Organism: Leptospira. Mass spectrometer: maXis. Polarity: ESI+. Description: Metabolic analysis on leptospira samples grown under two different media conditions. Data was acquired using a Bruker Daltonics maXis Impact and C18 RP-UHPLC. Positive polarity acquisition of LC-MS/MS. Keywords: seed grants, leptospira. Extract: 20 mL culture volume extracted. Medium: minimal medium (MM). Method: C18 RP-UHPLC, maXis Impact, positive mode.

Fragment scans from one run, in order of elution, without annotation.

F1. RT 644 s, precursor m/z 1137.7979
89.061, 3; 133.087, 5; 177.114, 2; 265.253, 3; 283.266, 11; 284.269, 3; 307.265, 3; 309.281, 100; 310.285, 22; 311.289, 3; 353.306, 3; 1135.776, 5; 1136.277, 6; 1137.795, 5

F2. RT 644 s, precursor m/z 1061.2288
89.059, 2; 133.086, 6; 177.114, 2; 265.255, 4; 281.248, 2; 283.265, 47; 284.268, 10; 307.266, 5; 309.281, 100; 310.285, 23; 311.292, 5; 1058.243, 4; 1058.755, 5; 1059.251, 3; 1059.721, 8; 1061.232, 36

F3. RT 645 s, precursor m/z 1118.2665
133.087, 5; 177.115, 2; 265.255, 4; 283.266, 14; 284.269, 3; 307.265, 3; 309.281, 100; 310.284, 25; 311.287, 3; 353.307, 3; 1114.265, 3; 1114.762, 5; 1115.280, 7; 1115.782, 7; 1116.288, 5; 1116.765, 5; 1118.265, 35

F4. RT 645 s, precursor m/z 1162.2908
89.061, 3; 133.086, 4; 265.254, 2; 283.265, 15; 284.268, 3; 309.281, 100; 310.284, 24; 311.289, 4; 353.306, 3; 569.406, 2; 745.513, 2; 1158.289, 3; 1158.793, 4; 1159.304, 6; 1159.810, 7; 1160.312, 5; 1162.292, 33

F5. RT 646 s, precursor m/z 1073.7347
133.086, 4; 177.115, 2; 265.254, 4; 283.265, 23; 284.269, 4; 307.263, 4; 309.281, 100; 310.286, 22; 311.288, 3; 353.305, 2; 1069.729, 5; 1070.236, 11; 1070.737, 7; 1071.246, 5; 1071.755, 6; 1073.735, 24

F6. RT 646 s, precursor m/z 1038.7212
133.086, 5; 177.114, 2; 265.255, 5; 281.249, 3; 283.265, 43; 284.269, 11; 307.265, 7; 309.281, 100; 310.284, 24; 311.294, 4; 481.263, 2; 701.483, 2; 1036.230, 3; 1036.734, 5; 1038.716, 32

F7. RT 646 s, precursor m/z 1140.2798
133.087, 4; 177.114, 2; 265.255, 4; 283.266, 12; 284.268, 3; 309.281, 100; 310.285, 25; 311.289, 4; 353.308, 3; 569.404, 2; 657.457, 2; 1136.275, 3; 1136.780, 5; 1137.293, 6; 1137.795, 6; 1138.300, 5; 1140.277, 36

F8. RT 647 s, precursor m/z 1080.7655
89.060, 2; 133.087, 6; 177.113, 2; 265.254, 4; 283.266, 45; 284.269, 8; 307.266, 4; 309.281, 100; 310.285, 21; 311.290, 3; 353.306, 3; 1080.762, 4

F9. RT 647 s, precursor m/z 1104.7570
133.087, 5; 177.113, 2; 265.254, 3; 283.265, 36; 284.268, 7; 307.263, 3; 309.281, 100; 310.284, 24; 311.289, 4; 613.432, 2; 1102.269, 5; 1102.778, 7; 1104.755, 30

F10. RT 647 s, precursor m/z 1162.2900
133.087, 4; 177.114, 2; 265.255, 3; 283.265, 15; 284.268, 2; 309.281, 100; 310.284, 23; 311.290, 4; 353.307, 3; 569.315, 2; 613.430, 2; 657.454, 2; 1158.291, 3; 1158.791, 4; 1159.307, 6; 1159.809, 7; 1160.313, 5; 1162.291, 38

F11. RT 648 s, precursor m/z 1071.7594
89.061, 2; 133.086, 5; 177.113, 2; 265.255, 4; 283.265, 22; 284.270, 5; 307.265, 5; 309.281, 100; 310.284, 22; 311.291, 4; 353.308, 3; 1069.736, 11; 1070.238, 10; 1071.756, 3

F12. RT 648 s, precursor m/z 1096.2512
133.087, 4; 177.114, 2; 265.254, 5; 283.265, 17; 284.269, 3; 307.265, 3; 309.281, 100; 310.284, 21; 311.289, 4; 1092.250, 5; 1092.748, 5; 1093.263, 7; 1093.777, 6; 1094.272, 3; 1094.746, 7; 1096.251, 31

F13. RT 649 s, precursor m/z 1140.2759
133.087, 4; 265.254, 4; 283.265, 13; 284.270, 2; 307.267, 2; 309.281, 100; 310.284, 22; 311.288, 3; 353.307, 3; 613.433, 2; 1136.276, 4; 1136.781, 5; 1137.294, 6; 1137.795, 7; 1138.301, 5; 1140.277, 37

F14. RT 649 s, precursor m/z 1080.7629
133.087, 6; 177.113, 3; 265.255, 4; 283.266, 40; 284.268, 8; 307.265, 4; 309.281, 100; 310.284, 20; 311.286, 3; 353.307, 3; 1080.770, 5

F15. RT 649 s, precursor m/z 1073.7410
133.087, 5; 177.113, 2; 265.255, 5; 283.266, 22; 284.269, 4; 307.265, 5; 309.281, 100; 310.285, 24; 311.288, 4; 525.379, 2; 613.435, 2; 1069.732, 4; 1070.237, 12; 1070.739, 7; 1071.252, 7; 1071.759, 6; 1073.738, 27

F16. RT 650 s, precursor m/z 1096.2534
133.088, 4; 265.254, 4; 283.266, 18; 284.268, 4; 307.265, 3; 309.281, 100; 310.285, 22; 311.287, 3; 353.308, 3; 1092.249, 4; 1092.752, 4; 1093.265, 5; 1093.765, 5; 1094.268, 4; 1094.743, 6; 1096.251, 31

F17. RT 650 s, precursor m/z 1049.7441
89.060, 2; 133.087, 6; 265.255, 5; 283.266, 22; 284.268, 4; 307.266, 7; 309.281, 100; 310.284, 21; 311.290, 3; 1046.726, 3; 1047.721, 11; 1048.222, 13; 1049.749, 3

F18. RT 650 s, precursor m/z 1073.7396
89.059, 2; 133.087, 4; 177.113, 2; 265.254, 4; 283.265, 21; 284.269, 5; 307.266, 4; 309.281, 100; 310.285, 26; 311.288, 3; 1069.734, 5; 1070.235, 10; 1070.739, 8; 1071.254, 6; 1071.753, 6; 1073.735, 27

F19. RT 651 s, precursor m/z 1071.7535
89.060, 3; 133.087, 5; 177.113, 2; 265.255, 5; 283.265, 22; 284.269, 6; 307.266, 5; 309.281, 100; 310.284, 24; 311.289, 3; 353.307, 2; 1069.733, 9; 1070.236, 11; 1071.752, 4

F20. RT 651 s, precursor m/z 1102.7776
89.060, 4; 133.087, 6; 177.114, 3; 265.256, 3; 283.266, 41; 284.269, 7; 309.281, 100; 310.284, 21; 311.289, 3; 353.305, 2; 1102.777, 4

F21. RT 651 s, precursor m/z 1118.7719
89.060, 2; 133.087, 4; 177.114, 3; 265.256, 4; 283.266, 15; 284.270, 2; 309.281, 100; 310.284, 22; 311.290, 3; 569.405, 3; 613.428, 3; 1114.764, 2; 1115.277, 6; 1115.783, 6; 1116.284, 4; 1116.762, 5; 1117.260, 5; 1118.766, 26

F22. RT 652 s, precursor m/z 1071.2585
133.087, 6; 177.113, 2; 265.254, 4; 283.266, 23; 284.268, 4; 307.265, 6; 309.281, 100; 310.284, 21; 311.291, 3; 353.304, 2; 569.405, 2; 1069.733, 9; 1071.247, 4

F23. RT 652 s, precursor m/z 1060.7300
89.060, 2; 133.088, 5; 177.114, 2; 265.254, 3; 283.266, 40; 284.269, 10; 307.266, 4; 309.281, 100; 310.284, 21; 311.289, 3; 1058.249, 5; 1058.750, 6; 1060.729, 32

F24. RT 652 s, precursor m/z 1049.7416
89.060, 2; 133.087, 5; 177.114, 2; 265.255, 4; 283.265, 20; 284.269, 5; 307.265, 5; 309.281, 100; 310.284, 22; 311.289, 2; 1047.720, 9; 1048.224, 12; 1049.743, 4

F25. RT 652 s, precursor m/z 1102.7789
89.060, 2; 133.087, 7; 177.115, 3; 265.254, 4; 283.265, 39; 284.268, 8; 309.281, 100; 310.284, 22; 311.289, 3; 353.308, 2; 569.404, 2; 1102.782, 5

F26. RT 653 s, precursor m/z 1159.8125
89.060, 3; 133.086, 6; 177.113, 3; 265.256, 3; 283.265, 15; 284.268, 3; 309.280, 100; 310.284, 20; 311.289, 3; 353.305, 3; 569.315, 2; 1157.791, 5; 1158.289, 7; 1159.811, 6

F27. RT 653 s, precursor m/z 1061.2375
89.060, 3; 133.087, 5; 177.113, 3; 265.255, 5; 283.266, 41; 284.268, 8; 307.265, 5; 309.281, 100; 310.285, 25; 311.290, 4; 1058.252, 5; 1058.753, 4; 1059.252, 4; 1059.724, 8; 1061.229, 39

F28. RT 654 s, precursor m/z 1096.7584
133.087, 5; 177.113, 2; 265.255, 4; 283.265, 19; 284.269, 3; 309.281, 100; 310.284, 22; 311.288, 2; 353.308, 2; 1092.755, 3; 1093.261, 5; 1093.770, 4; 1094.274, 3; 1094.744, 6; 1095.246, 8; 1096.755, 21

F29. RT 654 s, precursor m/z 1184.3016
89.062, 2; 133.087, 4; 177.112, 2; 265.254, 3; 283.265, 13; 284.269, 2; 309.281, 100; 310.285, 24; 311.288, 3; 353.309, 3; 657.459, 2; 701.484, 2; 1180.307, 4; 1180.804, 3; 1181.319, 6; 1181.825, 7; 1182.326, 6; 1184.304, 36

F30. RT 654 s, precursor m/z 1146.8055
133.087, 7; 265.256, 3; 283.266, 39; 284.269, 7; 309.281, 100; 310.285, 21; 311.288, 3; 353.306, 3; 1117.766, 2; 1146.805, 6

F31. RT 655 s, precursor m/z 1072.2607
89.061, 2; 133.086, 4; 177.113, 2; 265.254, 4; 283.265, 19; 284.269, 4; 307.264, 4; 309.281, 100; 310.284, 20; 311.288, 3; 1069.730, 7; 1070.234, 11; 1070.737, 8; 1072.255, 2

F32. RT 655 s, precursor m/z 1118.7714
133.086, 4; 177.113, 2; 265.254, 4; 283.266, 14; 284.269, 2; 309.281, 100; 310.285, 23; 311.290, 3; 353.309, 2; 569.404, 2; 1114.762, 3; 1115.273, 6; 1115.782, 7; 1116.282, 5; 1116.767, 6; 1117.263, 6; 1118.765, 26

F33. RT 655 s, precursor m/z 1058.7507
133.087, 7; 177.114, 4; 265.254, 3; 281.254, 2; 283.265, 47; 284.270, 8; 307.265, 5; 309.281, 100; 310.285, 21; 311.289, 4; 1058.746, 3

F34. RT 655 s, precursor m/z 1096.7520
89.060, 2; 133.087, 5; 177.113, 3; 265.255, 4; 283.265, 18; 284.268, 3; 309.281, 100; 310.283, 21; 311.291, 3; 1092.752, 3; 1093.265, 7; 1093.774, 6; 1094.276, 4; 1094.746, 7; 1095.248, 7; 1096.753, 23

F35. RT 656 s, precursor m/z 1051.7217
133.087, 6; 177.113, 2; 265.255, 6; 283.265, 22; 284.267, 5; 307.266, 6; 309.281, 100; 310.284, 20; 311.289, 4; 353.307, 3; 525.377, 3; 1047.719, 6; 1048.223, 13; 1048.724, 9; 1049.232, 7; 1049.751, 4; 1051.724, 28

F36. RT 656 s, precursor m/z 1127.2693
133.087, 5; 177.114, 2; 265.255, 3; 283.266, 37; 284.269, 8; 309.281, 100; 310.285, 23; 311.290, 4; 613.431, 2; 1124.286, 3; 1124.790, 6; 1125.294, 5; 1125.769, 3; 1127.270, 35

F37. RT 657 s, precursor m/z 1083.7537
133.086, 4; 177.113, 3; 265.255, 4; 283.266, 37; 284.268, 9; 307.269, 2; 309.281, 100; 310.284, 22; 311.289, 3; 1080.264, 4; 1080.761, 5; 1081.270, 4; 1081.741, 6; 1082.240, 6; 1083.746, 27

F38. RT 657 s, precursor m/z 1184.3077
89.060, 2; 133.087, 5; 177.114, 2; 265.255, 3; 283.265, 11; 284.268, 2; 309.281, 100; 310.284, 23; 311.289, 4; 353.307, 3; 1180.313, 3; 1180.805, 3; 1181.323, 6; 1181.826, 7; 1182.327, 6; 1184.303, 36

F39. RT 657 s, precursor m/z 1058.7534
89.061, 3; 133.087, 5; 177.114, 3; 265.256, 4; 283.265, 44; 284.269, 10; 307.265, 6; 309.281, 100; 310.285, 21; 311.288, 5; 353.310, 2; 1058.748, 5

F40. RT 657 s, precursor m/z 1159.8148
89.061, 3; 133.086, 5; 177.114, 3; 265.254, 3; 283.266, 14; 284.269, 3; 309.281, 100; 310.285, 21; 311.289, 3; 353.304, 3; 1157.790, 5; 1158.293, 7; 1159.810, 5

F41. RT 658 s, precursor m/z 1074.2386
133.087, 4; 265.256, 4; 283.265, 22; 284.268, 5; 307.266, 4; 309.281, 100; 310.285, 20; 311.288, 3; 1070.236, 5; 1070.741, 7; 1071.248, 6; 1071.753, 4; 1072.257, 3; 1072.729, 8; 1074.241, 30

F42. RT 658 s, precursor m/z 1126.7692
89.060, 2; 133.087, 6; 177.113, 3; 265.255, 2; 283.265, 36; 284.268, 9; 309.281, 100; 310.284, 21; 311.289, 4; 525.290, 2; 1124.292, 5; 1124.789, 6; 1126.768, 30

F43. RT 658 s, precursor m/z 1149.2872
89.060, 3; 133.087, 4; 177.114, 3; 265.253, 2; 283.265, 41; 284.269, 7; 309.281, 100; 310.284, 25; 311.290, 3; 353.306, 3; 613.430, 2; 1118.262, 3; 1118.762, 2; 1146.300, 5; 1146.800, 6; 1147.298, 5; 1149.284, 45

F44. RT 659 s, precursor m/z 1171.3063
89.061, 3; 133.087, 6; 177.113, 3; 265.254, 2; 283.265, 36; 284.269, 6; 309.281, 100; 310.283, 22; 311.287, 4; 353.308, 4; 613.437, 2; 1139.788, 2; 1140.282, 2; 1168.321, 4; 1168.818, 6; 1169.319, 6; 1169.806, 3; 1171.295, 43

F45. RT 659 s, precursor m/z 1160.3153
133.086, 5; 177.114, 3; 265.255, 3; 283.265, 12; 284.269, 3; 309.281, 100; 310.284, 19; 311.289, 3; 353.306, 3; 1157.788, 5; 1158.293, 7; 1158.791, 5; 1160.309, 4

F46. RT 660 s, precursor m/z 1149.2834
89.060, 3; 133.087, 6; 177.114, 2; 265.256, 2; 283.265, 35; 284.268, 9; 309.281, 100; 310.284, 21; 311.288, 4; 353.310, 3; 613.427, 2; 657.460, 2; 1117.762, 2; 1146.302, 4; 1146.807, 6; 1147.305, 5; 1149.284, 43

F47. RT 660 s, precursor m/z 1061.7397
133.089, 4; 177.113, 3; 265.254, 4; 283.265, 38; 284.268, 7; 307.266, 3; 309.282, 100; 310.284, 20; 311.287, 4; 353.305, 2; 1058.245, 4; 1058.751, 7; 1059.258, 4; 1059.722, 7; 1060.226, 9; 1061.736, 26

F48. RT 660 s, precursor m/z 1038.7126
81.070, 2; 89.060, 3; 133.087, 5; 265.255, 5; 281.249, 3; 283.265, 44; 284.268, 11; 307.266, 7; 309.281, 100; 310.285, 23; 311.288, 4; 1035.214, 2; 1035.714, 2; 1036.232, 4; 1036.734, 5; 1038.718, 38

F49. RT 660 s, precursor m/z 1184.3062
89.060, 2; 133.087, 6; 177.114, 3; 265.256, 3; 283.265, 11; 284.269, 2; 309.281, 100; 310.285, 23; 311.288, 4; 353.307, 3; 613.433, 2; 657.457, 2; 1180.307, 3; 1180.807, 4; 1181.314, 6; 1181.824, 7; 1182.328, 7; 1184.305, 45

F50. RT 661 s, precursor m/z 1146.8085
89.061, 3; 133.087, 6; 177.115, 3; 265.253, 3; 283.266, 43; 284.269, 9; 309.281, 100; 310.285, 22; 311.290, 3; 353.309, 3; 613.428, 2; 745.512, 2; 1146.802, 6

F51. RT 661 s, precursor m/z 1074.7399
133.087, 5; 265.254, 4; 283.265, 23; 284.269, 4; 307.266, 3; 309.281, 100; 310.284, 22; 311.290, 3; 1070.740, 4; 1071.246, 5; 1071.750, 4; 1072.248, 2; 1072.730, 8; 1073.229, 8; 1074.739, 19

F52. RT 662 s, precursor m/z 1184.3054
133.088, 4; 177.114, 2; 265.254, 3; 283.266, 12; 284.267, 2; 309.281, 100; 310.284, 23; 311.290, 4; 353.307, 3; 569.409, 2; 701.486, 2; 833.559, 2; 1180.307, 2; 1180.807, 4; 1181.321, 7; 1181.826, 7; 1182.325, 6; 1184.306, 43

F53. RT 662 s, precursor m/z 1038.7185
89.059, 2; 133.088, 4; 177.114, 2; 265.256, 5; 281.251, 2; 283.265, 40; 284.269, 8; 307.266, 4; 309.281, 100; 310.283, 18; 311.289, 4; 353.306, 3; 1035.220, 3; 1036.234, 5; 1036.740, 3; 1038.717, 36

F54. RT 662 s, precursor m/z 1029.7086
133.087, 4; 265.257, 4; 281.249, 2; 283.266, 19; 284.268, 4; 307.266, 5; 309.281, 100; 310.286, 18; 311.289, 4; 525.378, 2; 569.408, 2; 1025.705, 5; 1026.208, 13; 1026.712, 9; 1027.215, 4; 1027.725, 5; 1029.710, 30

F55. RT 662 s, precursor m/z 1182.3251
89.060, 3; 133.087, 6; 177.114, 2; 265.255, 3; 283.265, 10; 309.281, 100; 310.284, 22; 311.289, 2; 353.305, 3; 1179.800, 4; 1180.302, 5; 1180.804, 4; 1182.320, 3

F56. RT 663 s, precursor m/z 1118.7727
89.060, 2; 133.087, 4; 265.254, 3; 283.265, 17; 284.269, 3; 309.281, 100; 310.285, 23; 311.289, 3; 353.308, 2; 569.407, 2; 657.453, 2; 1114.768, 2; 1115.276, 6; 1115.786, 6; 1116.287, 4; 1116.768, 5; 1117.260, 5; 1118.766, 28

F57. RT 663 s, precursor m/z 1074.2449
89.061, 2; 133.087, 5; 265.256, 4; 283.265, 23; 284.268, 5; 307.266, 4; 309.281, 100; 310.285, 25; 311.288, 2; 353.306, 2; 745.509, 2; 1070.235, 6; 1070.739, 6; 1071.245, 7; 1071.751, 6; 1072.256, 4; 1072.732, 9; 1074.240, 33

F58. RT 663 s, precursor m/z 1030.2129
133.087, 5; 265.255, 6; 283.266, 24; 284.269, 5; 307.267, 7; 309.281, 100; 310.284, 23; 311.288, 3; 525.377, 2; 1026.215, 9; 1026.713, 10; 1027.222, 8; 1027.729, 4; 1028.232, 3; 1028.705, 15; 1030.213, 39

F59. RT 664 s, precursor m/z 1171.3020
133.087, 9; 265.254, 3; 283.267, 35; 284.270, 8; 309.281, 100; 310.285, 25; 311.289, 4; 335.297, 2; 353.309, 2; 569.403, 2; 657.457, 3; 1140.277, 3; 1168.310, 6; 1168.819, 7; 1169.316, 5; 1171.297, 50

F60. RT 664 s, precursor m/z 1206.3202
133.087, 4; 265.256, 3; 283.266, 8; 309.281, 100; 310.284, 24; 311.288, 4; 353.306, 3; 569.402, 3; 613.439, 3; 1202.316, 2; 1202.822, 4; 1203.332, 6; 1203.839, 7; 1204.339, 5; 1206.318, 51
